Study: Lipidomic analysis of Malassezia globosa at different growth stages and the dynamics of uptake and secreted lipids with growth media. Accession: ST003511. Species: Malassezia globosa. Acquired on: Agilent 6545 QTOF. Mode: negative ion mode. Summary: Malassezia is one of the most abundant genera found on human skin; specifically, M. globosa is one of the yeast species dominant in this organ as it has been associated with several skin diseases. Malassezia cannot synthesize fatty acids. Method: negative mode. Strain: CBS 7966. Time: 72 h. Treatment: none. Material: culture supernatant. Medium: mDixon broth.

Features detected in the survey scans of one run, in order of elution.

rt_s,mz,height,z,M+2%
1396,114.005,1.5e3,-,-
1396,313.218,1.5e3,-,-
1396,414.311,1.5e3,-,-
1396,1675.391,1.2e3,1,-
1396,255.234,9.3e2,-,-
1396,443.319,9.0e2,-,-
1396,509.318,1.7e3,-,-
1396,431.300,1.5e3,-,-
1396,203.017,1.2e3,-,-
1396,112.007,1.1e3,-,-
1396,607.460,1.8e3,1,-
1396,217.053,1.3e3,-,-
1396,510.320,1.2e3,-,-
1396,314.080,1.2e3,-,-
1396,1865.406,1.0e3,1,-
1396,216.055,9.5e2,-,-
1397,764.602,1.4e3,-,-
1397,240.060,1.2e3,-,-
1397,528.454,1.1e3,-,-
1397,224.029,1.1e3,-,-
1397,714.626,1.1e3,-,-
1397,172.064,9.2e2,-,-
1397,191.015,1.8e3,-,-
1397,289.059,1.7e3,-,-
1397,175.004,1.6e3,-,-
1397,319.101,1.5e3,-,-
1397,200.060,1.2e3,-,-
1397,203.002,1.2e3,-,-
1397,165.001,1.1e3,-,-
1397,242.177,1.0e3,-,-
1397,284.269,9.3e2,-,-
1397,275.057,1.9e3,-,-
1397,132.867,1.7e3,-,-
1397,104.021,1.7e3,-,-
1397,204.018,1.6e3,-,-
1397,260.008,1.5e3,-,-
1397,201.056,1.4e3,-,-
1397,1176.783,1.2e3,1,-
1397,161.005,1.2e3,-,-
1397,1602.374,1.2e3,1,-
1397,318.104,1.0e3,-,-
1397,117.000,9.0e2,-,-
1398,134.894,2.3e3,-,-
1398,205.053,2.2e3,-,-
1398,500.365,2.1e3,-,-
1398,261.004,1.8e3,-,-
1398,305.048,1.8e3,-,-
1398,265.052,1.5e3,-,-
1398,304.051,1.2e3,-,-
1398,272.985,1.1e3,-,-
1398,177.001,9.0e2,-,-
1398,755.534,8.9e2,-,-
1398,232.012,2.2e3,-,-
1398,313.079,2.0e3,-,-
1398,446.320,1.8e3,-,-
1398,1681.388,9.4e2,-,-
1398,418.326,2.1e3,-,-
1398,144.052,1.7e3,-,-
1398,371.067,1.7e3,-,-
1398,264.056,1.3e3,-,-
1398,146.012,1.2e3,-,-
1398,190.004,1.2e3,-,-
1398,274.060,1.2e3,-,-
1398,371.262,1.1e3,-,-
1398,299.203,1.0e3,-,-
1398,118.900,9.3e2,-,-
1398,1604.374,9.2e2,1,-
1399,413.309,2.0e3,-,-
1399,202.999,1.2e3,-,-
1399,247.061,1.6e3,-,-
1399,429.303,1.5e3,-,-
1399,502.365,1.4e3,-,-
1399,298.049,1.2e3,-,-
1399,236.106,1.1e3,-,-
1399,294.183,9.6e2,-,-
1400,186.007,2.3e3,-,-
1400,713.622,1.4e3,-,-
1400,399.312,1.6e3,-,-
1400,487.360,1.6e3,-,-
1400,149.008,1.0e3,-,-
1400,157.013,1.5e3,-,-
1400,412.312,1.3e3,-,-
1401,202.002,9.8e2,-,-
1401,559.312,9.4e2,-,-
1402,769.621,1.2e3,-,-
1402,415.316,2.0e3,-,-
1402,284.268,1.0e3,-,-
1403,129.021,1.6e3,-,-
1403,118.996,9.8e2,-,-
1404,415.322,1.6e3,-,-
1405,444.353,9.0e2,-,-
1405,572.310,9.5e2,-,-
1406,217.055,1.0e3,-,-
1406,1749.412,1.9e3,1,-
1406,116.928,1.9e3,-,-
1406,487.358,1.6e3,-,-
1406,1863.407,1.5e3,1,-
1407,149.009,1.1e3,-,-
1407,189.022,9.6e2,-,-
1407,235.023,8.9e2,-,-
